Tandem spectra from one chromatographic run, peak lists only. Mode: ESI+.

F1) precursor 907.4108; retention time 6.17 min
* 907.411  100
* 641.248  38
* 289.152  10
* 504.187  7
* 613.254  3
* 562.256  2
* 505.196  2
* 490.173  2
* 548.234  2

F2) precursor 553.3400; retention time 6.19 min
* 297.196  100
* 184.112  48
* 325.191  46
* 438.276  26
* 553.342  18
* 212.107  6
* 254.155  4

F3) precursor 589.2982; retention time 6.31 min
* 464.219  100
* 589.301  49
* 465.226  43
* 346.192  37
* 348.207  33
* 406.213  25
* 333.184  19
* 421.237  17
* 392.197  12
* 405.205  10
* 299.139  9
* 447.215  7
* 466.233  7
* 301.155  5

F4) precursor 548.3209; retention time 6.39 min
* 397.311  100
* 415.321  67
* 468.369  41
* 379.300  30
* 109.102  14
* 269.191  6
* 297.222  5
* 271.206  5
* 253.195  5
* 159.117  4
* 127.112  4
* 81.071  4
* 95.086  4
* 145.102  4

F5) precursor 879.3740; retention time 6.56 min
* 177.055  100
* 439.187  29
* 351.087  27
* 703.334  26
* 145.029  26
* 265.155  16
* 325.107  15
* 308.068  11
* 291.134  11
* 422.161  11
* 307.097  7
* 115.087  5
* 589.255  4
* 323.091  4

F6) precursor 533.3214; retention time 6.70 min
* 443.289  100
* 533.317  66
* 401.278  19
* 497.299  5

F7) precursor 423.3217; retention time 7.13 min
* 423.320  100
* 405.311  45
* 114.092  28
* 257.190  26
* 131.118  24
* 157.097  17
* 387.300  15
* 115.087  14
* 229.195  10
* 81.071  6
* 95.086  5
* 131.086  5
* 187.112  4
* 247.206  4
* 328.264  4
* 173.096  4
* 145.101  4
* 98.061  3
* 147.081  3
* 159.117  3
* 91.055  3
* 93.070  3

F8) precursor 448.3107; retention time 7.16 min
* 276.196  100
* 353.248  21
* 335.237  12
* 371.258  11
* 448.311  10
* 389.269  6
* 258.186  4

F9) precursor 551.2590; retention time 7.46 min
* 453.298  100
* 471.309  93

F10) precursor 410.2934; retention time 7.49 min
* 137.060  100
* 317.211  91
* 349.238  49
* 163.076  39
* 177.091  23
* 289.216  5
* 299.201  5

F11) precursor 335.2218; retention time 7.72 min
* 335.219  100
* 289.216  50
* 271.206  29
* 253.195  21
* 250.188  17
* 299.201  15
* 147.117  14
* 282.215  12
* 317.211  12
* 95.086  11
* 133.101  10
* 193.123  10
* 93.070  8
* 81.071  8
* 109.102  8
* 149.133  7
* 121.102  7
* 213.164  6
* 135.117  5
* 159.117  5
* 145.101  5
* 229.195  5

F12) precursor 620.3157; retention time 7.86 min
* 230.043  100
* 620.317  90
* 448.306  12
* 413.267  9

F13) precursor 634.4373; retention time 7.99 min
* 462.322  100
* 634.438  19
* 444.312  14

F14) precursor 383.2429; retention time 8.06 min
* 333.206  100
* 287.201  62
* 305.212  59
* 365.318  54
* 315.196  43
* 365.235  40
* 153.091  32
* 125.097  29
* 133.101  29
* 348.291  27
* 203.128  24
* 151.112  23
* 107.086  22
* 351.217  22
* 81.071  22
* 109.102  20
* 95.086  19
* 366.301  19
* 93.071  17
* 121.102  17
* 337.237  17
* 119.086  17

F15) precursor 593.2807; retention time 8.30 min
* 421.268  100
* 593.281  87
* 439.278  38
* 195.003  18
* 377.278  11
* 110.022  11
* 352.246  8
* 282.035  6
* 128.032  5
* 176.992  4
* 403.257  4

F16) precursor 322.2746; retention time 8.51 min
* 322.272  100
* 81.071  54
* 95.086  53
* 261.222  38
* 121.102  38
* 243.211  38
* 93.071  38
* 109.102  31
* 107.086  31
* 135.117  26
* 79.055  23
* 177.164  22
* 304.262  17
* 163.148  17
* 173.133  17
* 131.086  15
* 149.133  15
* 123.117  14
* 145.101  13
* 159.117  12
* 133.102  12
* 147.117  12

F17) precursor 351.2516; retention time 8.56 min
* 351.251  100
* 333.205  2
* 95.086  1
* 265.264  1
* 81.071  1
* 333.243  1
* 133.101  1
* 109.102  1
* 315.195  1
* 107.086  1
* 93.070  1
* 150.128  1
* 121.101  1

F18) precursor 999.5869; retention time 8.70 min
* 607.298  100
* 435.283  44
* 453.293  19
* 608.299  9
* 155.011  7
* 609.298  6
* 269.040  6
* 195.003  6
* 110.022  5
* 391.294  4

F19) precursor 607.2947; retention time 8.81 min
* 435.284  100
* 607.292  92
* 453.294  39
* 195.003  17
* 391.293  11
* 110.022  10
* 366.263  8
* 282.035  7
* 176.993  6
* 128.032  5

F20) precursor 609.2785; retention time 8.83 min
* 155.011  100
* 211.037  41
* 98.985  36
* 234.977  22
* 291.003  22
* 229.048  15
* 173.021  6
* 216.966  6
* 309.014  5
* 97.102  4
* 83.086  4

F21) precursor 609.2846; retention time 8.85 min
* 155.011  100
* 211.037  42
* 98.985  36
* 234.977  25
* 291.003  24
* 229.048  14
* 173.021  7
* 309.014  6
* 216.966  6
* 137.000  4
* 97.102  4

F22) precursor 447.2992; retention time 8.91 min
* 137.046  100
* 415.271  41
* 447.298  19

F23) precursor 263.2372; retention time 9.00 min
* 263.235  100
* 95.086  58
* 81.071  56
* 245.227  54
* 109.102  37
* 121.102  26
* 149.133  21
* 133.102  21
* 135.117  21
* 123.117  20
* 93.071  19
* 107.086  17
* 147.117  17
* 119.086  16
* 163.149  15
* 161.133  14
* 83.086  13
* 175.148  13
* 105.071  11
* 189.164  10
* 137.133  10
* 79.055  10

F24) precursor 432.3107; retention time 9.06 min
* 432.310  100
* 386.306  32
* 173.063  14
* 164.074  11
* 193.050  8
* 161.062  8
* 149.063  6
* 396.311  5
* 175.078  5
* 324.290  4
* 95.088  4
* 414.322  4
* 165.058  4
* 152.073  4
* 147.047  4
* 81.072  3
* 137.062  3
* 123.047  3
* 83.088  3
* 109.104  3
* 369.279  3
* 388.321  3

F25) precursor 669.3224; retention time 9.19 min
* 669.323  100
* 515.320  43
* 339.046  33
* 176.993  20
* 246.998  18
* 577.276  13
* 265.009  11
* 195.003  7
* 321.035  2
* 595.286  2
* 651.310  2
* 351.251  2
* 497.311  2
* 228.987  2
* 279.025  2

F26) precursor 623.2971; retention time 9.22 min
* 155.011  100
* 211.037  40
* 98.985  38
* 234.977  25
* 291.003  23
* 229.048  15
* 173.021  6
* 216.966  6
* 309.014  6
* 137.000  4
* 97.102  4

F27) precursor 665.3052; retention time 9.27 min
* 339.290  100
* 155.008  21
* 98.983  9
* 95.084  6
* 81.069  5
* 83.084  4

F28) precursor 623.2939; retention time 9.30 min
* 155.011  100
* 211.037  40
* 98.985  36
* 234.977  26
* 291.003  23
* 229.047  15
* 173.021  6
* 309.014  6
* 97.102  6
* 216.966  6
* 83.086  4

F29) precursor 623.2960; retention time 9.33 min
* 155.011  100
* 211.037  39
* 98.985  35
* 234.977  24
* 291.003  23
* 229.048  14
* 216.966  6
* 309.014  6
* 173.021  6
* 97.102  5
* 83.086  4

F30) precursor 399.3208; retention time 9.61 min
* 279.232  100
* 399.326  83
* 297.243  71
* 149.096  59
* 95.086  54
* 81.071  45
* 109.102  38
* 261.222  30
* 135.117  30
* 161.133  28
* 147.117  26
* 121.102  26
* 133.101  23
* 215.180  23
* 107.086  22
* 243.211  21
* 149.133  19
* 123.117  17
* 93.070  17
* 175.148  16
* 189.164  15
* 119.086  15

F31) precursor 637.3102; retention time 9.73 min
* 155.011  100
* 211.037  40
* 98.985  38
* 234.977  26
* 291.003  24
* 229.048  14
* 216.966  6
* 173.021  6
* 309.014  6
* 97.102  5
* 103.040  4

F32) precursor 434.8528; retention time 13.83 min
* 90.977  100
* 220.935  85
* 288.922  33

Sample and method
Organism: Mus musculus
MS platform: Q Exactive
Preparation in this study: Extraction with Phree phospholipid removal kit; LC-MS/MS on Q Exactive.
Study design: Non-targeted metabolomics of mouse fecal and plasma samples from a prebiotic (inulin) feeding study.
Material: feces
Treatment: inulin prebiotic
Extract: Phree phospholipid removal kit
Title: Plasma and Fecal Samples
